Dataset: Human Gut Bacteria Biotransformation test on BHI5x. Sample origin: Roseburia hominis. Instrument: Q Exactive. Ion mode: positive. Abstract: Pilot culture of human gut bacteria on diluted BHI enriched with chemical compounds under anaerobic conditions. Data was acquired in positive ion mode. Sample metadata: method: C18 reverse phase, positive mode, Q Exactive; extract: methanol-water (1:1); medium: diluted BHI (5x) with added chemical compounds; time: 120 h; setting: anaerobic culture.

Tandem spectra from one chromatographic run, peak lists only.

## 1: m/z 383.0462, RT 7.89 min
| m/z | rel. int. |
|---|---|
| 55.9350 | 6 |
| 120.0571 | 59 |
| 178.9793 | 35 |
| 194.9741 | 13 |
| 196.9897 | 20 |
| 206.9751 | 5 |
| 219.9826 | 33 |
| 222.9693 | 100 |
| 237.9931 | 9 |
| 240.9792 | 24 |
| 296.0142 | 11 |
| 314.0246 | 24 |
| 342.0186 | 18 |
| 360.0287 | 7 |

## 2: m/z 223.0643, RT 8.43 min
| m/z | rel. int. |
|---|---|
| 57.0704 | 6 |
| 73.0472 | 7 |
| 112.9667 | 11 |
| 140.9618 | 15 |
| 149.0234 | 14 |
| 158.9717 | 14 |
| 171.0149 | 5 |
| 176.9810 | 91 |
| 181.9864 | 20 |
| 194.9916 | 7 |
| 199.9967 | 85 |
| 207.0320 | 15 |
| 209.0115 | 21 |
| 223.0640 | 100 |

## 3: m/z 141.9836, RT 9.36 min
| m/z | rel. int. |
|---|---|
| 54.9920 | 3 |
| 59.9308 | 11 |
| 70.0653 | 4 |
| 76.9987 | 8 |
| 86.0039 | 13 |
| 87.0016 | 13 |
| 96.0805 | 4 |
| 98.0134 | 9 |
| 100.9572 | 18 |
| 113.1077 | 23 |
| 118.9676 | 100 |

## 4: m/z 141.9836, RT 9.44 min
| m/z | rel. int. |
|---|---|
| 59.9308 | 14 |
| 68.9413 | 3 |
| 70.0656 | 4 |
| 86.0036 | 9 |
| 87.0016 | 11 |
| 98.0137 | 4 |
| 100.9571 | 27 |
| 101.0036 | 6 |
| 113.1074 | 18 |
| 118.9676 | 100 |
| 141.9837 | 8 |

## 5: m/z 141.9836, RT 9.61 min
| m/z | rel. int. |
|---|---|
| 59.9308 | 9 |
| 59.9614 | 4 |
| 76.9987 | 6 |
| 77.9967 | 4 |
| 86.0039 | 7 |
| 87.0018 | 4 |
| 98.0135 | 9 |
| 100.9569 | 26 |
| 101.0037 | 6 |
| 113.1077 | 18 |
| 118.9676 | 100 |
| 128.9636 | 4 |
| 129.8724 | 4 |
| 141.9836 | 11 |

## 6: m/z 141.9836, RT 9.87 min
| m/z | rel. int. |
|---|---|
| 56.9653 | 4 |
| 59.9308 | 12 |
| 70.0656 | 4 |
| 86.0038 | 10 |
| 87.0016 | 4 |
| 91.8869 | 3 |
| 95.0091 | 4 |
| 96.0807 | 3 |
| 98.0135 | 7 |
| 100.9569 | 23 |
| 113.1074 | 11 |
| 118.9676 | 100 |
| 125.1156 | 4 |
| 141.9837 | 11 |

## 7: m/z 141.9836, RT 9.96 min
| m/z | rel. int. |
|---|---|
| 59.9224 | 2 |
| 59.9308 | 15 |
| 70.0656 | 5 |
| 78.0856 | 3 |
| 86.0041 | 8 |
| 87.0018 | 6 |
| 98.0135 | 8 |
| 100.9571 | 23 |
| 101.0033 | 4 |
| 101.0602 | 4 |
| 113.1077 | 10 |
| 118.9676 | 100 |
| 141.9841 | 8 |

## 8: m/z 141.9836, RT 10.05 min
| m/z | rel. int. |
|---|---|
| 59.9308 | 12 |
| 59.9616 | 3 |
| 76.9988 | 4 |
| 86.0038 | 8 |
| 87.0019 | 6 |
| 96.0810 | 2 |
| 98.0131 | 4 |
| 100.9570 | 24 |
| 101.0038 | 3 |
| 101.0600 | 3 |
| 113.1075 | 10 |
| 118.9676 | 100 |
| 128.9629 | 4 |
| 141.9837 | 9 |

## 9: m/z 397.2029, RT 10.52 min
| m/z | rel. int. |
|---|---|
| 149.0937 | 5 |
| 151.0730 | 9 |
| 189.1252 | 10 |
| 191.1049 | 9 |
| 205.1218 | 5 |
| 247.1304 | 30 |
| 259.2044 | 9 |
| 261.1455 | 9 |
| 290.9659 | 4 |
| 317.2086 | 6 |
| 318.2166 | 76 |
| 391.6924 | 5 |
| 395.2565 | 4 |
| 397.2023 | 100 |

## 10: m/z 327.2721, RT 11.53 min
| m/z | rel. int. |
|---|---|
| 55.0549 | 2 |
| 69.0704 | 3 |
| 71.0859 | 2 |
| 77.0057 | 36 |
| 81.0704 | 2 |
| 83.0857 | 3 |
| 95.0161 | 100 |
| 97.1016 | 3 |
| 109.0318 | 3 |
| 109.1012 | 3 |
| 113.0269 | 2 |
| 118.0321 | 8 |
| 309.2624 | 3 |
| 327.2718 | 38 |

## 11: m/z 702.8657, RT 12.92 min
| m/z | rel. int. |
|---|---|
| 58.9943 | 3 |
| 90.9769 | 43 |
| 158.9643 | 52 |
| 226.9520 | 100 |
| 318.8221 | 3 |
| 362.9269 | 6 |
| 654.8992 | 3 |
| 681.7355 | 3 |

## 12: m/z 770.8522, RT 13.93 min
| m/z | rel. int. |
|---|---|
| 77.9110 | 2 |
| 90.9768 | 54 |
| 158.9644 | 57 |
| 198.8328 | 2 |
| 226.2604 | 2 |
| 226.9518 | 100 |
| 294.9375 | 3 |
| 362.9261 | 10 |
| 430.9239 | 3 |
